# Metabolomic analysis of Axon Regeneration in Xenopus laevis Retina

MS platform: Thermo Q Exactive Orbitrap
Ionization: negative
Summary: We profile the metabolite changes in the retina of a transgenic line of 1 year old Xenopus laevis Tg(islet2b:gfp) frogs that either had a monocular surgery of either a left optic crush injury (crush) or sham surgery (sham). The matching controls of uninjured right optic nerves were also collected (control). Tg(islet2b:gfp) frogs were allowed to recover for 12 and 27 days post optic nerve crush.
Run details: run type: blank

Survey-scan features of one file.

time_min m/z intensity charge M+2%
6.92 224.8030 1.8e4 - -
6.92 137.0080 6.5e3 - -
6.92 173.0841 3.6e3 - -
6.92 316.7263 2.1e3 - -
6.92 317.7315 7.8e2 - -
6.95 155.8767 3.3e3 - -
6.95 132.8261 2.5e3 - -
6.95 98.9477 9.7e2 - -
6.99 136.8653 2.3e3 - -
6.99 91.0041 1.5e3 - -
6.99 91.8758 8.6e2 - -
6.99 192.9318 6.1e2 - -
7.05 82.9527 1.7e4 - -
7.05 87.6714 1.0e3 - -
7.05 173.0932 4.9e2 - -
7.08 223.7918 4.5e2 - -
7.10 87.6732 7.1e2 - -
7.13 126.9038 1.2e3 - -
7.13 132.9077 1.1e3 - -
7.13 232.9440 8.3e2 - -
7.16 159.8684 4.6e4 - -
7.16 230.7658 1.9e4 - -
7.16 232.7631 1.9e4 - -
7.16 197.8071 1.7e4 - -
7.16 234.7610 1.5e4 - -
7.16 255.7703 1.4e4 - -
7.16 253.7723 1.2e4 - -
7.16 195.8101 1.0e4 - -
7.16 187.8602 8.6e3 - -
7.16 257.7677 7.5e3 - -
7.16 236.7584 5.5e3 - -
7.16 165.0002 3.3e3 - -
7.16 163.9072 3.3e3 - -
7.16 259.7653 1.6e3 - -
7.16 183.8971 1.4e3 - -
7.16 139.0008 1.1e3 - -
7.16 185.8649 9.5e2 - -
7.16 164.0038 7.2e2 - -
7.19 248.8020 4.5e3 - -
7.19 259.9192 5.7e2 - -
7.19 136.8574 4.8e2 - -
7.21 80.9735 4.3e4 - -
7.21 189.9307 1.6e4 - -
7.21 105.0180 1.6e4 - -
7.21 102.9555 1.3e4 - -
7.21 92.0057 1.2e4 - -
7.21 96.9587 5.3e3 - -
7.21 93.0066 4.7e3 - -
7.21 789.0805 1.3e3 - -
7.21 87.6760 1.2e3 - -
7.21 232.9345 7.6e2 - -
7.21 94.9892 7.4e2 - -
7.25 190.9276 3.5e4 - -
7.25 158.9775 1.1e4 - -
7.25 148.9054 3.1e3 - -
7.25 142.9739 2.0e3 - -
7.25 196.9462 1.8e3 - -
7.25 160.8375 1.6e3 - -
7.25 136.8649 1.3e3 - -
7.25 394.8903 1.1e3 - -
7.25 452.9225 1.0e3 - -
7.25 216.9366 9.8e2 - -
7.25 335.8616 9.4e2 - -
7.25 178.9035 9.4e2 - -
7.25 789.0659 8.6e2 - -
7.25 118.9295 5.4e2 - -
7.28 87.6778 7.7e2 - -
7.30 102.9555 6.9e3 - -
7.30 105.9591 6.5e3 - -
7.30 789.0916 7.3e2 - -
7.33 189.9307 1.8e4 - -
7.33 158.8456 1.2e4 - -
7.33 137.0080 8.6e3 - -
7.33 180.8777 7.0e3 - -
7.33 164.9560 2.5e3 - -
7.33 68.9943 1.9e3 - -
7.33 340.9186 1.9e3 - -
7.33 132.8716 1.1e3 - -
7.33 191.9281 1.0e3 - -
7.33 150.9404 8.8e2 - -
7.33 318.8711 8.7e2 - -
7.33 258.9844 6.0e2 - -
7.33 186.9286 4.9e2 - -
7.33 70.6095 3.2e2 - -
7.38 87.6789 8.4e2 - -
7.38 317.7313 5.2e2 - -
7.40 105.9591 5.8e3 - -
7.40 158.8699 7.8e2 - -
7.43 134.8649 7.0e4 - -
7.43 87.6797 7.1e2 - -
7.46 87.6818 5.8e2 - -
7.49 159.8683 1.4e4 - -
7.49 82.9527 7.9e3 - -
7.49 148.9054 1.6e3 - -
7.49 121.0031 5.0e2 - -
7.51 80.9735 2.1e4 - -
7.54 174.8640 2.5e3 - -
7.54 91.0018 2.1e3 - -
7.54 132.8705 1.4e3 - -
7.54 178.9034 9.6e2 - -
